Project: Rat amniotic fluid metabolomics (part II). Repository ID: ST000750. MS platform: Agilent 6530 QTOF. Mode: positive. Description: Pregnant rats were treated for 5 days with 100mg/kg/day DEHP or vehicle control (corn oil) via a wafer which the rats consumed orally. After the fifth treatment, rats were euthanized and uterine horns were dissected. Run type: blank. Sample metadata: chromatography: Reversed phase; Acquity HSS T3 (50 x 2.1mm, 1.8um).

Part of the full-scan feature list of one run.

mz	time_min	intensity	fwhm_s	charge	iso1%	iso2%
782.037	23.59	4.3e3	4	1	61	-
513.401	23.59	3.9e3	3	2	51	-
387.748	23.60	1.5e4	4	2	46	-
704.003	23.60	8.1e3	3	2	95	-
770.039	23.60	7.9e3	4	1	61	-
475.995	23.60	6.8e3	4	3	98	-
359.246	23.60	6.5e3	4	2	37	-
777.473	23.60	6.2e3	3	-	-	-
771.496	23.60	5.5e3	3	-	-	-
713.499	23.60	4.5e3	3	1	65	49
386.750	23.61	2.8e4	4	2	46	-
759.496	23.61	2.3e4	4	1	47	17
366.236	23.61	2.1e4	4	2	47	-
728.510	23.61	1.2e4	4	2	77	-
367.235	23.61	1.1e4	4	2	44	-
759.993	23.61	5.1e3	4	-	-	-
463.348	23.61	3.7e3	4	3	71	-
695.845	23.61	3.7e3	3	3	63	-
723.499	23.61	3.6e3	4	2	74	-
762.513	23.61	3.6e3	4	-	-	-
399.226	23.61	1.5e4	5	2	49	-
770.520	23.61	1.1e4	5	-	-	-
765.513	23.61	7.5e3	6	-	-	-
749.499	23.61	4.0e3	5	-	-	-
365.239	23.61	3.7e3	5	-	-	-
804.545	23.61	3.7e3	4	1	46	-
752.517	23.62	5.0e3	4	-	-	-
755.490	23.62	4.4e3	5	-	-	-
774.509	23.63	6.5e3	3	1	58	-
864.572	23.63	6.0e3	8	1	60	-
366.373	23.63	5.1e3	4	-	-	-
388.355	23.64	8.7e3	3	1	27	-
750.505	23.64	6.9e3	6	-	-	-
881.757	23.65	1.1e4	3	1	65	30
671.574	23.65	9.6e3	3	1	51	-
655.490	23.65	7.5e3	3	1	44	-
445.780	23.65	6.0e3	4	2	63	-
907.770	23.65	6.0e3	3	1	62	-
834.590	23.65	5.1e3	5	-	-	-
866.582	23.65	4.3e3	5	-	-	-
337.109	23.65	3.8e3	2	-	-	-
877.717	23.65	3.6e3	3	1	63	-
874.590	23.66	2.1e4	4	1	51	20
679.499	23.66	1.1e4	3	1	34	-
599.463	23.66	8.3e3	4	-	-	-
358.733	23.66	8.2e3	3	-	-	-
601.480	23.66	8.0e3	4	1	45	-
630.449	23.66	6.7e3	3	-	-	-
631.478	23.66	4.4e3	4	-	-	-
608.463	23.66	4.3e3	3	-	-	-
138.972	23.66	3.9e3	40	-	-	-
432.774	23.66	1.8e4	10	2	53	-
433.779	23.66	1.5e4	4	2	44	-
678.510	23.66	9.9e3	3	-	-	-
707.528	23.67	4.9e3	4	2	83	-
792.533	23.68	4.2e3	8	-	-	-
412.234	23.69	9.0e3	6	2	51	-
783.045	23.69	6.0e3	6	2	120	-
784.547	23.69	5.0e3	5	-	-	-
785.513	23.70	2.3e4	5	1	52	-
380.242	23.70	2.3e4	4	2	48	-
729.517	23.70	1.1e4	4	2	92	-
755.025	23.70	1.0e4	4	1	21	-
862.621	23.70	8.9e3	4	1	64	-
801.062	23.70	8.6e3	4	2	127	-
372.253	23.70	7.3e3	4	-	-	-
378.243	23.70	6.6e3	4	2	45	-
803.493	23.70	5.9e3	5	-	-	-
820.547	23.70	3.7e3	8	-	-	-
480.691	23.70	3.6e3	4	3	102	-
450.789	23.71	8.4e3	5	2	61	-
721.863	23.71	5.5e3	4	-	-	-
493.337	23.71	5.4e3	5	3	105	-
786.015	23.71	5.2e3	5	-	-	-
362.267	23.71	3.5e3	5	-	-	-
884.606	23.71	1.5e4	6	1	52	20
784.049	23.71	5.4e3	6	-	-	-
791.527	23.73	6.3e3	7	-	-	-
757.025	23.73	4.5e3	5	2	105	-
649.484	23.73	3.8e3	5	2	83	-
796.542	23.74	2.7e4	4	1	50	22
774.561	23.74	1.5e4	4	-	-	-
406.759	23.74	1.2e4	3	2	50	-
599.438	23.74	5.0e3	2	-	-	-
781.508	23.74	4.6e3	9	-	-	-
631.490	23.75	9.8e3	3	1	40	-
738.544	23.75	7.6e3	3	1	55	-
854.547	23.75	4.2e3	5	-	-	-
853.564	23.75	4.1e3	3	-	-	-
726.510	23.76	1.9e4	3	-	-	-
806.552	23.76	1.4e4	9	1	50	23
704.528	23.76	1.2e4	3	1	46	-
852.577	23.76	8.1e3	4	-	-	-
679.498	23.76	6.1e3	5	-	-	-
597.426	23.76	5.3e3	9	1	39	-
568.427	23.76	3.7e3	10	1	52	-
699.541	23.76	1.5e4	4	1	42	-
872.578	23.76	1.2e4	4	1	53	-
358.257	23.76	1.2e4	3	2	40	-
677.561	23.76	1.1e4	4	1	47	-
531.404	23.76	4.0e3	3	-	-	-
441.762	23.76	3.7e3	4	-	-	-
344.698	23.78	4.1e3	4	-	-	-
800.523	23.79	2.3e4	4	1	54	-
406.235	23.79	1.1e4	5	-	-	-
714.537	23.79	9.5e3	4	2	56	-
769.512	23.79	3.9e3	3	-	-	-
708.531	23.80	2.2e4	3	2	89	-
778.536	23.80	1.6e4	7	-	-	-
393.757	23.80	1.5e4	4	2	47	-
779.536	23.80	1.3e4	5	-	-	-
773.516	23.80	1.3e4	4	1	53	-
373.243	23.80	1.1e4	4	2	45	-
741.547	23.80	9.3e3	4	-	-	-
408.747	23.80	9.0e3	4	2	56	-
742.540	23.80	7.7e3	5	-	-	-
394.757	23.80	7.1e3	4	-	-	-
784.501	23.80	5.8e3	3	-	-	-
374.243	23.80	5.0e3	4	2	50	-
379.760	23.80	4.1e3	3	-	-	-
366.253	23.80	3.9e3	4	-	-	-
743.029	23.80	3.8e3	4	1	57	-
717.523	23.80	3.7e3	4	2	98	-
719.568	23.81	9.5e3	4	1	44	-
587.444	23.81	7.4e3	3	2	78	-
728.037	23.81	5.5e3	3	-	-	-
485.345	23.81	4.1e3	5	-	-	-
749.558	23.82	2.7e4	5	1	51	17
915.742	23.82	1.5e4	3	1	67	26
263.682	23.82	8.6e3	3	2	39	-
243.169	23.82	6.9e3	3	2	41	-
766.533	23.82	6.5e3	4	1	54	31
531.341	23.82	5.2e3	3	-	-	-
657.507	23.83	2.5e4	4	1	43	12
383.265	23.83	2.0e4	5	2	48	-
189.638	23.83	1.3e4	3	2	27	-
581.455	23.83	1.2e4	4	1	38	13
169.123	23.83	5.8e3	3	-	-	-
392.252	23.83	3.8e3	7	2	69	-
772.541	23.83	3.6e3	9	-	-	-
805.553	23.84	1.3e4	9	-	-	-
425.336	23.84	5.6e3	3	-	-	-
794.529	23.84	5.1e3	5	1	66	-
126.989	23.85	1.2e4	63	-	-	-
553.392	23.86	1.0e4	3	1	35	-
532.469	23.86	4.5e3	2	1	48	-
764.522	23.87	5.5e3	5	1	57	-
369.765	23.87	5.5e3	4	-	-	-
700.571	23.87	5.2e3	3	-	-	-
761.515	23.87	4.2e3	4	2	84	-
319.197	23.87	4.1e3	6	-	-	-
783.517	23.88	4.0e3	3	-	-	-
775.020	23.88	3.6e3	8	-	-	-
450.298	23.89	1.5e4	5	1	25	-
820.516	23.89	9.7e3	5	1	56	-
750.011	23.89	8.4e3	4	1	33	-
337.168	23.89	7.8e3	5	-	-	-
449.726	23.89	5.3e3	4	-	-	-
815.505	23.89	4.7e3	3	1	52	43
436.727	23.89	4.1e3	4	2	58	-
563.234	23.89	3.7e3	5	-	-	-
810.490	23.90	7.4e3	3	-	-	-
453.336	23.90	6.6e3	6	1	38	-
832.510	23.90	5.3e3	2	-	-	-
187.983	23.91	4.0e3	39	-	-	-
377.265	23.92	1.5e4	4	2	46	-
421.754	23.92	1.4e4	9	2	53	-
715.574	23.92	1.4e4	4	1	48	15
851.706	23.92	8.6e3	11	-	-	-
881.756	23.92	8.2e3	10	1	60	34
681.505	23.92	5.8e3	8	1	49	26
737.556	23.92	1.8e4	4	1	50	18
671.574	23.92	5.8e3	10	-	-	-
852.697	23.92	5.7e3	14	-	-	-
110.009	23.92	5.3e3	47	-	-	-
808.561	23.93	6.1e3	2	-	-	-
830.552	23.94	1.1e4	5	1	48	-
834.582	23.94	4.7e3	3	-	-	-
860.498	23.95	5.9e3	3	1	62	-
507.401	23.95	5.5e3	3	1	43	-
870.523	23.95	5.5e3	4	1	63	-
864.509	23.95	4.5e3	4	1	51	33
740.528	23.95	3.7e3	5	-	-	-
846.519	23.96	4.4e3	4	1	72	-
155.003	23.96	4.0e3	46	-	-	-
418.744	23.96	3.9e3	4	2	70	-
476.314	23.97	1.5e4	4	1	31	-
790.531	23.97	6.9e3	6	2	65	-
855.557	23.97	4.5e3	10	1	58	-
796.521	23.97	4.2e3	8	-	-	-
589.248	23.97	3.7e3	4	1	41	-
413.242	23.97	7.3e3	4	2	51	-
788.024	23.97	7.0e3	3	1	36	-
840.506	23.97	6.4e3	2	1	49	-
776.026	23.97	6.0e3	3	1	33	-
783.537	23.97	5.5e3	5	-	-	-
858.488	23.97	4.1e3	2	-	-	-
406.740	23.97	3.9e3	3	-	-	-
795.519	23.97	3.8e3	9	-	-	-
758.552	23.98	2.0e4	3	1	29	-
401.763	23.98	1.1e4	8	2	43	-
752.037	23.98	6.2e3	3	-	-	-
758.021	23.98	6.1e3	3	-	-	-
728.554	23.98	5.2e3	5	-	-	-
759.026	23.98	5.1e3	3	-	-	-
399.759	23.98	4.6e3	2	-	-	-
400.764	23.99	2.1e4	7	2	46	-
380.251	23.99	1.4e4	7	2	49	-
381.250	23.99	6.9e3	7	2	47	-
731.533	24.00	1.2e4	5	2	86	-
792.550	24.01	4.3e3	6	-	-	-
184.073	24.02	3.8e3	5	-	-	-
770.023	24.05	5.5e3	7	-	-	-
771.020	24.05	4.6e3	4	2	70	-
799.519	24.06	7.9e3	5	2	92	-
831.568	24.06	6.2e3	7	1	38	-
852.547	24.06	4.9e3	6	1	61	-
864.505	24.06	3.6e3	5	1	66	-
418.741	24.06	3.6e3	4	-	-	-
749.034	24.07	2.0e4	4	2	97	-
787.525	24.07	1.9e4	4	-	-	-
478.329	24.07	1.1e4	5	1	31	-
788.025	24.07	8.8e3	3	-	-	-
768.552	24.07	2.5e4	4	1	48	-
790.533	24.07	1.7e4	4	1	53	-
793.538	24.07	4.7e3	8	2	52	-
755.032	24.07	4.6e3	4	2	108	-
796.518	24.07	4.1e3	3	2	66	-
752.037	24.07	3.6e3	5	1	62	-
774.041	24.08	1.5e4	3	2	108	-
403.755	24.08	9.9e3	4	2	48	-
812.533	24.08	8.1e3	4	-	-	-
724.533	24.08	5.3e3	2	-	-	-
840.512	24.08	4.7e3	4	-	-	-
782.022	24.08	3.7e3	4	-	-	-
800.531	24.09	1.4e4	4	2	82	-
775.535	24.09	1.3e4	4	2	81	-
373.252	24.09	1.1e4	4	2	27	-
825.541	24.09	9.1e3	4	2	97	-
809.555	24.09	6.3e3	8	-	-	-
890.520	24.09	5.3e3	4	1	57	-
431.749	24.09	5.0e3	4	1	41	-
751.022	24.09	4.5e3	4	-	-	-
777.038	24.09	4.1e3	4	-	-	-
361.166	24.09	4.0e3	4	-	-	-
810.021	24.09	3.8e3	5	-	-	-
779.027	24.09	3.8e3	3	1	52	-
794.535	24.10	7.0e3	4	2	87	-
804.033	24.10	5.2e3	5	-	-	-
834.540	24.10	4.4e3	3	-	-	-
464.314	24.10	3.8e3	5	1	26	-
743.034	24.10	3.5e3	4	2	91	-
391.755	24.11	2.3e4	4	2	49	-
797.525	24.11	5.0e3	5	2	66	-
815.539	24.11	3.5e3	9	-	-	-
814.040	24.12	1.6e4	5	1	29	-
789.034	24.12	1.2e4	3	2	63	-
763.529	24.12	8.3e3	4	2	91	-
792.031	24.12	4.1e3	4	2	113	-
817.043	24.12	3.9e3	5	1	49	-
502.330	24.12	1.6e4	6	1	33	-
337.167	24.12	9.1e3	5	1	27	41
763.042	24.12	5.0e3	12	-	-	-
740.527	24.12	4.8e3	4	-	-	-
785.567	24.13	1.3e4	5	-	-	-
866.521	24.13	1.0e4	7	1	51	20
803.042	24.13	7.5e3	5	-	-	-
835.545	24.13	4.3e3	8	-	-	-
419.748	24.14	1.1e4	6	2	51	-
810.531	24.14	8.7e3	9	2	73	-
420.749	24.14	6.0e3	5	2	46	-
319.195	24.14	4.6e3	6	1	23	-
416.365	24.16	1.5e4	5	1	35	-
748.560	24.17	1.5e4	3	2	91	-
393.259	24.17	1.3e4	5	2	53	-
787.047	24.17	5.8e3	7	1	53	-
785.028	24.17	4.3e3	9	-	-	-
884.496	24.17	4.2e3	7	1	57	-
809.040	24.17	3.7e3	5	1	77	-
394.257	24.17	6.0e3	6	2	53	-
158.012	24.17	3.9e3	12	-	-	-
129.979	24.18	4.9e3	12	-	-	-
831.536	24.18	3.6e3	5	-	-	-
99.970	24.19	1.7e4	12	-	-	-
145.955	24.19	1.7e4	11	1	9	16
167.013	24.19	1.5e4	12	-	-	-
140.995	24.19	1.4e4	12	-	-	-
116.986	24.19	8.1e3	11	-	-	-
739.569	24.19	7.1e3	4	-	-	-
141.961	24.19	6.6e3	12	-	-	-
101.965	24.19	6.4e3	12	-	-	-
469.366	24.19	5.1e3	4	-	-	-
780.042	24.19	4.9e3	3	-	-	-
127.956	24.19	4.7e3	10	-	-	-
824.540	24.19	3.6e3	4	-	-	-
174.957	24.19	3.5e3	5	-	-	-
776.535	24.20	2.0e4	3	2	80	-
168.983	24.20	1.8e4	12	1	18	5
816.529	24.20	1.4e4	3	-	-	-
750.045	24.20	1.2e4	3	2	87	-
378.271	24.20	9.3e3	4	2	39	-
142.991	24.20	5.5e3	12	-	-	-
450.298	24.20	5.5e3	3	-	-	-
856.565	24.20	5.1e3	7	-	-	-
311.151	24.20	5.0e3	4	-	-	-
854.559	24.20	3.9e3	8	1	62	-
752.027	24.21	1.7e4	3	1	31	13
794.566	24.21	9.9e3	4	1	58	-
785.541	24.21	7.8e3	2	-	-	-
786.023	24.21	5.0e3	4	2	139	-
372.273	24.22	2.5e4	3	2	45	-
727.572	24.22	2.2e4	3	1	45	-
792.546	24.22	9.9e3	4	-	-	-
738.044	24.22	8.7e3	3	2	106	-
822.529	24.22	6.6e3	9	-	-	-
763.544	24.22	4.9e3	4	-	-	-
790.543	24.22	4.7e3	7	-	-	-
404.762	24.22	4.5e3	4	-	-	-
788.533	24.22	2.6e4	3	2	101	-
770.566	24.22	1.4e4	7	1	49	-
792.040	24.22	4.4e3	4	-	-	-
798.523	24.22	4.4e3	3	2	65	-
479.333	24.23	6.1e3	7	-	-	-
815.036	24.23	3.9e3	6	-	-	-
591.262	24.24	3.6e3	7	1	45	-
764.532	24.25	1.9e4	3	1	52	-
385.168	24.25	6.4e3	5	-	-	-
805.020	24.25	6.2e3	4	1	39	-
835.028	24.26	9.4e3	4	2	101	-
890.521	24.27	8.8e3	5	1	56	20
431.749	24.27	8.6e3	5	2	49	-
432.748	24.27	4.6e3	5	-	-	-
367.196	24.27	3.5e3	5	-	-	-
478.330	24.27	2.1e4	7	-	-	-
832.581	24.27	7.7e3	7	1	62	-
781.052	24.27	5.6e3	2	1	50	-
816.547	24.28	6.8e3	3	1	70	-
823.030	24.28	5.7e3	3	2	102	-
866.522	24.29	6.1e3	3	1	51	-
419.748	24.29	5.8e3	3	2	47	-
811.028	24.30	7.2e3	3	2	86	-
803.538	24.30	5.6e3	4	-	-	-
361.169	24.30	5.1e3	3	1	31	46
790.040	24.33	9.0e3	4	2	50	-
786.529	24.42	8.5e3	3	2	85	-
789.540	24.42	7.5e3	5	2	100	-
478.330	24.43	1.5e4	5	1	27	8
805.557	24.43	9.6e3	10	-	-	-
410.763	24.43	7.1e3	5	2	43	-
407.749	24.43	6.3e3	5	2	51	-
854.566	24.43	3.6e3	5	1	60	-
814.555	24.44	6.8e3	8	2	65	-
812.038	24.44	6.3e3	5	1	53	-
811.581	24.45	1.5e4	4	-	-	-
812.032	24.45	6.6e3	4	1	51	-
842.536	24.45	5.7e3	3	1	63	31
836.547	24.45	4.9e3	4	2	101	-
892.532	24.45	4.6e3	5	1	50	23
432.756	24.45	4.3e3	5	2	58	-
827.556	24.46	2.0e4	3	2	105	-
766.546	24.46	9.3e3	5	1	53	-
145.955	24.46	5.8e3	7	-	-	-
168.983	24.46	5.8e3	7	-	-	-
99.970	24.46	4.8e3	7	-	-	-
892.540	24.46	4.6e3	4	1	50	23
806.055	24.46	4.5e3	8	-	-	-
143.959	24.47	1.5e4	7	-	-	-
184.986	24.47	1.3e4	7	1	10	40
167.013	24.47	7.2e3	7	1	7	-
140.996	24.47	4.3e3	7	-	-	-
731.601	24.47	4.1e3	5	-	-	-
837.542	24.47	3.8e3	4	1	62	46
791.049	24.47	1.7e4	5	1	22	12
768.557	24.47	9.4e3	4	1	56	30
824.544	24.47	5.3e3	6	2	103	-
392.763	24.47	4.6e3	4	2	55	-
815.557	24.48	2.8e4	5	2	100	-
504.346	24.48	1.3e4	6	-	-	-
792.584	24.49	9.6e3	8	1	58	-
742.540	24.50	1.1e4	5	1	45	13
430.381	24.51	2.2e4	4	-	-	-
431.387	24.51	1.6e4	4	1	27	-
791.569	24.51	1.3e4	3	-	-	-
429.374	24.51	9.7e3	3	-	-	-
337.169	24.51	6.1e3	9	-	-	-
420.756	24.51	6.0e3	5	2	41	-
770.526	24.51	3.7e3	3	-	-	-
812.550	24.52	1.2e4	5	2	60	-
868.538	24.52	7.2e3	6	1	57	21
505.349	24.52	4.4e3	6	1	21	-
748.532	24.52	1.5e4	3	1	50	16
818.565	24.53	7.1e3	7	1	56	-
810.052	24.53	3.8e3	4	-	-	-
822.560	24.53	3.6e3	7	-	-	-
820.583	24.54	1.3e4	3	1	52	-
753.588	24.56	1.4e4	6	1	48	16
777.065	24.56	8.6e3	7	2	92	-
718.575	24.62	5.9e3	6	1	50	16
381.744	24.62	5.0e3	4	2	56	-
834.598	24.62	2.6e4	10	1	52	18
